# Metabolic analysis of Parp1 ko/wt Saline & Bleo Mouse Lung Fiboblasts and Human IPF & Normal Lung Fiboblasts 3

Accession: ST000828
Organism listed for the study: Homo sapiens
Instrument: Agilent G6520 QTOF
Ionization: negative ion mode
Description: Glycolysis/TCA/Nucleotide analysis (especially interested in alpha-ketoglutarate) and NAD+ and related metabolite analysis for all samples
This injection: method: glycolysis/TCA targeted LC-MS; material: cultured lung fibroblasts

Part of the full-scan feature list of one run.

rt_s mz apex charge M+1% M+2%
1084 372.851 8.8e2 - - -
1084 558.063 8.5e2 - - -
1084 265.039 7.7e2 - - -
1084 176.045 6.8e2 - - -
1085 982.299 8.2e2 - - -
1085 296.871 7.9e2 - - -
1085 368.832 7.0e2 - - -
1086 194.903 8.4e2 - - -
1086 374.842 7.8e2 - - -
1086 288.950 6.1e2 - - -
1087 198.918 1.5e3 - - -
1087 156.932 1.4e3 - - -
1087 281.245 9.8e2 - - -
1087 272.869 9.8e2 - - -
1088 175.948 1.2e3 - - -
1088 450.833 6.9e2 - - -
1089 78.959 1.5e3 - - -
1089 347.054 9.4e2 - - -
1089 291.035 8.2e2 - - -
1089 291.078 7.0e2 - - -
1089 338.989 5.7e2 - - -
1090 324.945 1.2e3 - - -
1090 130.087 8.4e2 - - -
1090 246.970 6.3e2 - - -
1091 178.842 9.0e2 - - -
1091 235.179 6.7e2 - - -
1092 236.021 1.3e3 - - -
1092 172.898 7.3e2 - - -
1092 386.032 7.2e2 - - -
1093 1010.023 8.1e2 - - -
1093 178.974 6.1e2 - - -
1094 129.091 5.9e2 - - -
1095 588.072 1.4e3 - - -
1095 156.988 8.4e2 - - -
1095 285.097 7.5e2 - - -
1097 604.066 1.0e3 - - -
1098 261.061 1.3e3 - - -
1099 284.268 6.8e2 - - -
1100 234.918 1.0e3 - - -
1100 325.021 7.9e2 - - -
